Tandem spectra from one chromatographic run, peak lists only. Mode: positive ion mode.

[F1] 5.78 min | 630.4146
{159.0808, 72}
{187.0756, 336}
{191.0709, 85}
{205.0863, 311}
{209.0818, 248}
{216.1394, 68}
{223.0962, 135}
{223.1446, 103}
{232.1341, 92}
{233.0807, 250}
{242.1182, 126}
{244.1325, 86}
{246.1116, 87}
{251.0913, 539}
{260.1298, 106}
{264.1227, 79}
{269.1015, 999}
{288.1230, 500}
{306.1340, 111}
{325.1660, 247}
{458.2538, 354}
{475.5516, 72}
{518.2736, 349}
{570.3818, 437}

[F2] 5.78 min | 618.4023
{158.0276, 31}
{198.0888, 34}
{208.1339, 130}
{237.1095, 264}
{250.1426, 226}
{293.1726, 64}
{294.1336, 348}
{312.1429, 65}
{335.2222, 130}
{340.7040, 34}
{349.0116, 34}
{365.1931, 76}
{421.2557, 131}
{558.4028, 64}
{618.3994, 999}

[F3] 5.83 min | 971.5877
{126.1312, 56}
{219.1749, 406}
{228.2806, 61}
{301.1771, 110}
{369.2041, 107}
{473.2452, 64}
{489.4938, 58}
{591.9044, 63}
{615.3508, 70}
{857.4481, 212}
{858.4534, 118}
{869.5106, 219}
{896.5223, 93}
{897.5135, 999}
{937.7748, 71}
{937.9659, 64}
{938.5924, 664}
{971.5782, 600}

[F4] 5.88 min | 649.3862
{161.0956, 48}
{177.0916, 174}
{205.0858, 490}
{223.0971, 434}
{265.1066, 47}
{283.1154, 73}
{305.1487, 63}
{329.4048, 54}
{427.9037, 43}
{436.7975, 42}
{449.4642, 44}
{512.1793, 58}
{521.0173, 64}
{521.0928, 46}
{537.0314, 46}
{589.3758, 200}
{649.3925, 999}

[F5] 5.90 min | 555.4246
{190.1223, 47}
{208.1336, 81}
{226.0815, 40}
{236.1282, 387}
{254.1393, 342}
{279.1583, 63}
{331.1633, 252}
{391.2825, 999}
{443.2892, 665}

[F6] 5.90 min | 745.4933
{77.9985, 18}
{95.0859, 28}
{195.0033, 748}
{195.7869, 21}
{249.1605, 48}
{277.1556, 122}
{295.1656, 29}
{297.2384, 20}
{379.2240, 84}
{468.3325, 23}
{491.3501, 43}
{551.3721, 31}
{551.5069, 69}
{573.3531, 30}
{642.5515, 22}
{663.5005, 86}
{685.4764, 344}
{745.4943, 999}

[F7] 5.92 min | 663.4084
{106.9043, 39}
{122.0422, 40}
{122.1208, 43}
{130.0859, 38}
{180.9740, 39}
{194.2371, 43}
{249.1600, 60}
{269.1056, 46}
{275.2812, 43}
{361.2029, 54}
{379.2240, 183}
{491.3448, 50}
{551.3754, 62}
{603.3928, 65}
{663.4045, 999}

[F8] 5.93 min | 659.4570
{139.1231, 83}
{201.1281, 18}
{205.1350, 19}
{206.1175, 17}
{223.1448, 248}
{224.1285, 20}
{228.1399, 42}
{241.1558, 22}
{246.1493, 19}
{251.1394, 51}
{252.1239, 20}
{269.1498, 343}
{269.1768, 21}
{292.1549, 41}
{331.1991, 47}
{333.1402, 22}
{335.1995, 26}
{335.2716, 74}
{353.2083, 169}
{357.2527, 26}
{381.2767, 99}
{443.3252, 59}
{465.3311, 115}
{487.3156, 67}
{574.8292, 16}
{577.4606, 152}
{599.4411, 481}
{659.4570, 999}

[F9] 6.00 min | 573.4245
{109.0399, 22}
{186.0643, 23}
{202.1226, 26}
{247.1054, 129}
{331.2355, 34}
{359.2304, 25}
{461.2994, 104}
{529.5909, 23}
{532.2668, 356}
{573.4246, 999}

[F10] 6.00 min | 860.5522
{90.0298, 37}
{268.1688, 140}
{286.1801, 77}
{296.1655, 168}
{314.1756, 212}
{332.1858, 53}
{342.1704, 51}
{360.1837, 64}
{378.1902, 71}
{652.8046, 44}
{800.5304, 222}
{860.5506, 999}

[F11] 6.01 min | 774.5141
{131.0492, 28}
{214.1592, 17}
{226.1237, 17}
{233.1544, 34}
{242.1547, 194}
{243.1375, 58}
{244.1696, 37}
{260.1648, 188}
{261.1487, 59}
{270.1489, 151}
{272.1647, 16}
{288.1600, 218}
{289.1429, 16}
{298.1427, 16}
{306.1704, 121}
{316.1550, 111}
{334.1658, 145}
{352.1757, 76}
{430.2199, 53}
{459.2742, 31}
{486.2844, 39}
{519.3010, 23}
{542.3455, 92}
{602.3684, 95}
{654.4763, 47}
{662.3923, 30}
{714.4929, 194}
{774.5142, 999}

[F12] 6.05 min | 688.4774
{150.0914, 10}
{161.0602, 6}
{174.1283, 6}
{207.1383, 11}
{216.1387, 50}
{217.1221, 20}
{218.1538, 6}
{234.1491, 43}
{244.1335, 90}
{249.1096, 18}
{262.1440, 42}
{272.1283, 25}
{280.1538, 24}
{290.1388, 47}
{305.1728, 31}
{308.1490, 100}
{400.2493, 5}
{404.2050, 46}
{433.2577, 10}
{516.3304, 104}
{516.4075, 5}
{572.3938, 26}
{576.3522, 46}
{628.4562, 168}
{688.4774, 999}

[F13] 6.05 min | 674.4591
{82.0545, 23}
{83.0104, 20}
{151.0731, 24}
{164.1079, 25}
{171.0663, 25}
{207.1359, 29}
{208.1335, 255}
{222.1145, 28}
{237.1100, 91}
{248.1289, 30}
{250.1441, 308}
{266.1403, 21}
{266.2118, 19}
{276.1234, 24}
{293.1727, 350}
{294.1329, 248}
{312.1450, 121}
{335.2189, 97}
{350.2007, 23}
{361.2331, 75}
{421.2577, 185}
{477.3213, 23}
{593.4377, 22}
{674.4623, 999}

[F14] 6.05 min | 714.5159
{104.9974, 40}
{159.0807, 43}
{183.8322, 40}
{187.0758, 45}
{205.0863, 174}
{223.0970, 77}
{233.0805, 73}
{251.0906, 390}
{269.1023, 999}
{307.8853, 43}
{325.1634, 322}
{486.6900, 50}

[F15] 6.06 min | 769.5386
{243.9353, 58}
{317.2228, 251}
{343.1996, 62}
{352.1771, 91}
{389.2088, 98}
{421.2556, 488}
{430.2951, 220}
{477.3173, 225}
{769.5368, 999}

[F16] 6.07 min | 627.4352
{105.0705, 97}
{253.8027, 51}
{320.1113, 69}
{404.2429, 60}
{431.2541, 85}
{432.2373, 826}
{476.0812, 50}
{500.3714, 76}
{516.3671, 213}
{544.3605, 266}
{583.4434, 279}
{599.4423, 56}
{627.4343, 999}

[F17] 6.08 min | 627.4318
{78.0439, 59}
{97.9801, 59}
{105.0701, 999}
{105.9685, 63}
{106.0734, 412}
{122.0285, 58}
{167.9639, 59}
{432.2347, 276}
{544.3587, 111}
{583.4428, 68}
{627.4346, 243}

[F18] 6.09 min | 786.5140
{173.0603, 30}
{199.0755, 16}
{217.0872, 11}
{226.1602, 17}
{227.1447, 34}
{245.1551, 13}
{254.1544, 158}
{255.1388, 39}
{256.1704, 18}
{272.1649, 93}
{273.1485, 60}
{282.1489, 169}
{284.1635, 11}
{300.1591, 189}
{310.1417, 27}
{318.1710, 108}
{319.1550, 12}
{328.1552, 76}
{346.1654, 180}
{364.1754, 80}
{442.2227, 36}
{498.2839, 13}
{554.3445, 52}
{614.3693, 46}
{666.4711, 56}
{674.3909, 12}
{726.4949, 118}
{786.5146, 999}

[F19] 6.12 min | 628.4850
{105.0700, 76}
{106.0737, 32}
{133.0648, 55}
{161.0598, 160}
{179.0708, 136}
{189.0554, 89}
{192.0665, 28}
{197.0809, 62}
{207.0659, 234}
{225.0762, 999}
{243.0862, 23}
{258.1493, 27}
{263.1266, 22}
{276.1588, 87}
{281.1377, 125}
{299.1482, 118}
{304.1530, 125}
{322.1649, 412}
{411.2739, 29}
{434.2912, 100}
{568.3991, 20}

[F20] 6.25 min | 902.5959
{268.1693, 79}
{269.1553, 57}
{286.1804, 79}
{296.1640, 322}
{314.1762, 112}
{324.1587, 208}
{342.1725, 245}
{370.1642, 73}
{388.1784, 90}
{406.1841, 91}
{498.3331, 55}
{591.5896, 51}
{602.6613, 55}
{613.5237, 64}
{726.4946, 56}
{842.5753, 186}
{902.5972, 999}

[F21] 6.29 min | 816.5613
{99.9018, 19}
{242.1558, 32}
{247.3087, 21}
{270.1494, 72}
{272.1646, 33}
{283.1200, 32}
{288.1589, 79}
{293.1718, 287}
{298.1447, 26}
{302.1373, 26}
{316.1539, 83}
{362.1618, 44}
{380.1742, 31}
{384.7531, 21}
{462.3933, 27}
{496.4272, 23}
{520.3626, 22}
{532.2894, 40}
{644.4155, 100}
{756.5458, 170}
{757.3428, 25}
{816.5605, 999}

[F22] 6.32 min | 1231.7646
{147.1481, 25}
{203.1427, 63}
{219.1747, 999}
{301.1772, 52}
{369.2052, 36}
{427.2482, 32}
{1034.7128, 35}
{1117.6206, 62}
{1118.6265, 61}
{1146.2705, 32}
{1156.6744, 46}
{1157.6949, 521}
{1231.7579, 110}

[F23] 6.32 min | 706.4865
{120.0481, 52}
{182.0817, 108}
{200.0928, 114}
{201.8091, 59}
{228.0872, 86}
{242.1043, 63}
{422.2162, 70}
{448.9420, 50}
{534.3419, 85}
{562.9175, 61}
{568.7410, 56}
{646.4638, 276}
{706.4854, 999}

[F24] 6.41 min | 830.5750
{202.1582, 21}
{242.1531, 27}
{243.1394, 22}
{260.1657, 125}
{261.1479, 20}
{270.1492, 91}
{288.1603, 183}
{306.1698, 104}
{316.1554, 40}
{334.1650, 153}
{374.1594, 27}
{391.2079, 26}
{400.2491, 37}
{412.8702, 20}
{500.6062, 21}
{546.3062, 26}
{658.4346, 74}
{709.9914, 21}
{770.5519, 149}
{830.5770, 999}

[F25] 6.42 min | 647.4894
{139.8556, 151}
{149.0600, 294}
{165.0546, 144}
{176.9440, 126}
{193.0502, 938}
{211.0602, 776}
{229.0723, 268}
{251.0551, 202}
{329.9233, 139}
{335.2204, 999}
{391.2470, 259}
{423.1978, 278}
{535.3258, 951}

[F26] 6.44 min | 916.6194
{143.9946, 67}
{194.8264, 66}
{296.1652, 84}
{314.1757, 138}
{342.1712, 136}
{378.1926, 102}
{456.9619, 61}
{538.0045, 69}
{856.5797, 95}
{916.6109, 999}

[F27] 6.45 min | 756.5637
{164.1426, 62}
{187.0764, 71}
{189.0910, 67}
{205.0870, 67}
{207.1022, 95}
{233.0818, 295}
{237.0764, 90}
{251.0922, 116}
{261.0770, 277}
{279.0861, 999}
{297.0966, 996}
{310.0224, 67}
{353.1604, 599}
{409.2230, 112}
{711.9509, 69}

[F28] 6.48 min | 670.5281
{135.0806, 54}
{151.1431, 35}
{163.0755, 270}
{179.0707, 43}
{181.0498, 418}
{181.0854, 40}
{207.0657, 206}
{209.0810, 245}
{235.0607, 195}
{253.0711, 999}
{271.0809, 52}
{309.1335, 266}
{314.3433, 37}
{316.0598, 33}
{327.1449, 140}
{332.1006, 34}
{383.2080, 79}

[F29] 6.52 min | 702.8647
{90.9768, 380}
{158.9642, 497}
{221.1290, 36}
{226.9521, 999}
{292.7161, 33}
{294.9394, 44}
{362.9261, 217}
{390.7442, 36}
{526.8279, 43}

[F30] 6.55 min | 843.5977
{168.0818, 42}
{193.1341, 69}
{282.1492, 86}
{300.1589, 101}
{318.1690, 63}
{330.1310, 49}
{783.5704, 205}
{843.5931, 999}

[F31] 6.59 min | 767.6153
{198.9742, 861}
{216.9850, 56}
{244.1340, 84}
{251.8631, 42}
{262.1436, 172}
{280.1518, 55}
{290.1386, 81}
{298.8158, 43}
{308.1495, 999}
{315.9431, 42}
{388.2217, 44}
{494.8894, 54}
{584.4103, 56}
{604.2918, 47}
{615.9583, 46}
{633.7673, 51}
{646.9323, 58}

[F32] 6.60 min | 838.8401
{90.9768, 288}
{158.9644, 534}
{226.9521, 999}
{275.8547, 28}
{294.9398, 62}
{362.9275, 348}
{374.0501, 31}
{430.9154, 196}
{497.2455, 32}
{815.2327, 38}

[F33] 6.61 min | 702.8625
{90.9768, 336}
{158.9642, 480}
{217.8159, 24}
{226.9518, 999}
{277.9572, 21}
{294.9410, 34}
{362.9265, 162}
{445.1965, 26}

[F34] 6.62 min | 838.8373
{90.9768, 227}
{158.9644, 408}
{226.9520, 999}
{265.7750, 25}
{301.1655, 30}
{346.1687, 30}
{362.9272, 269}
{365.1807, 29}
{430.9127, 201}
{605.6576, 29}

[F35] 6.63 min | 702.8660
{90.9768, 338}
{158.9644, 525}
{196.9646, 49}
{226.9520, 999}
{317.7875, 46}
{328.8837, 56}
{362.9262, 169}
{450.3523, 45}
{454.1766, 48}
{630.2942, 46}

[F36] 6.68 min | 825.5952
{82.9441, 45}
{145.1303, 44}
{194.1167, 70}
{216.0992, 64}
{276.1217, 62}
{303.2064, 687}
{317.1876, 101}
{317.2237, 105}
{345.2184, 754}
{388.2456, 937}
{389.2086, 181}
{477.3159, 68}
{825.5974, 999}

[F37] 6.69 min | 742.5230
{129.8583, 47}
{179.1245, 58}
{214.1220, 60}
{260.1276, 75}
{303.1574, 67}
{334.2475, 51}
{401.4624, 60}
{487.3021, 84}
{570.3749, 103}
{680.6591, 62}
{682.5026, 222}
{742.5221, 999}

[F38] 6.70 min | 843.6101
{193.1339, 59}
{219.1754, 200}
{231.1498, 39}
{232.1341, 51}
{259.1436, 50}
{277.1552, 211}
{278.1387, 45}
{300.1609, 58}
{305.1492, 220}
{323.1600, 83}
{336.0786, 38}
{368.2584, 37}
{649.4766, 50}
{671.4625, 71}
{761.6046, 134}
{783.5872, 442}
{843.6006, 999}

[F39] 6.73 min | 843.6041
{91.9313, 33}
{142.1317, 27}
{177.1828, 32}
{193.1342, 63}
{228.1991, 35}
{238.0936, 28}
{277.1559, 56}
{305.1501, 184}
{577.1315, 31}
{592.0262, 31}
{721.1547, 33}
{761.5980, 106}
{783.5904, 315}
{843.6057, 999}

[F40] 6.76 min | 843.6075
{105.0259, 54}
{193.1335, 74}
{259.1426, 64}
{277.1552, 87}
{300.1579, 55}
{305.1511, 197}
{430.3457, 67}
{433.8670, 59}
{783.5880, 441}
{843.6034, 999}

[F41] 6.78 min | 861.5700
{136.0946, 47}
{140.9260, 48}
{150.9204, 47}
{243.1016, 79}
{249.7157, 48}
{253.8190, 53}
{259.0958, 72}
{261.1119, 57}
{287.0912, 213}
{298.8673, 63}
{305.0999, 63}
{333.0963, 101}
{378.9765, 56}
{426.4035, 54}
{745.4866, 59}
{751.8948, 60}
{844.5741, 76}
{861.5720, 999}

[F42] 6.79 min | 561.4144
{170.1179, 20}
{190.8319, 20}
{225.0366, 28}
{337.1622, 182}
{449.2869, 339}
{507.5194, 26}
{561.4137, 999}

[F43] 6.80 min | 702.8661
{90.9768, 391}
{141.0212, 25}
{158.9643, 564}
{159.9500, 23}
{160.8013, 23}
{226.9520, 999}
{258.9492, 28}
{362.9269, 115}
{430.9150, 35}

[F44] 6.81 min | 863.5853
{196.8108, 63}
{201.0924, 64}
{247.0973, 134}
{265.1060, 97}
{275.0900, 69}
{293.1010, 223}
{311.1135, 86}
{443.7802, 66}
{661.7719, 78}
{863.5914, 999}

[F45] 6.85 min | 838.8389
{90.9768, 215}
{116.0706, 25}
{158.9644, 387}
{226.9520, 999}
{226.9741, 44}
{294.9383, 27}
{362.9269, 206}
{403.1364, 25}
{419.8258, 22}
{430.9116, 189}
{742.5493, 24}

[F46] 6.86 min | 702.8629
{90.9769, 401}
{151.8265, 24}
{158.9644, 543}
{226.9521, 999}
{294.9398, 50}
{320.1684, 23}
{324.6523, 28}
{362.0320, 21}
{362.9271, 197}
{373.1684, 21}
{430.9179, 35}

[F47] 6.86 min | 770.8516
{84.0970, 23}
{90.9768, 442}
{158.9643, 518}
{226.9519, 999}
{294.9368, 28}
{362.9280, 245}
{391.2145, 24}
{430.9148, 133}
{454.0663, 23}
{561.2519, 24}
{590.8706, 26}

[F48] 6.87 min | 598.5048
{109.0652, 313}
{153.0548, 33}
{155.0705, 25}
{169.0851, 23}
{181.0498, 999}
{199.0601, 517}
{346.1663, 24}
{383.8537, 23}

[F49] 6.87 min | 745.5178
{91.9309, 36}
{95.0859, 26}
{123.1171, 23}
{195.0033, 940}
{235.1337, 102}
{263.1263, 33}
{291.1218, 23}
{309.1343, 88}
{497.6964, 22}
{551.5037, 26}
{573.4910, 22}
{633.3972, 80}
{633.5927, 26}
{745.5231, 999}

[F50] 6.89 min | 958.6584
{124.9375, 67}
{268.1690, 120}
{296.1651, 101}
{314.1762, 120}
{324.0623, 66}
{324.1600, 100}
{342.1718, 121}
{353.7777, 64}
{370.1665, 89}
{388.1740, 76}
{406.1873, 109}
{662.9751, 63}
{702.6801, 75}
{898.6363, 248}
{958.6650, 999}

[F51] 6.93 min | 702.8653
{90.9768, 298}
{158.9644, 464}
{226.9521, 999}
{278.0137, 24}
{294.9382, 24}
{362.9275, 185}
{430.0419, 25}
{430.9138, 31}
{603.4354, 26}

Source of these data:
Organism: Bacillus subtilis
Instrument: Q Exactive
Sample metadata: genotype: surfactin (srf) cluster knockout
Dataset: IIN - Bacillus subtilis delta-SRF
MassIVE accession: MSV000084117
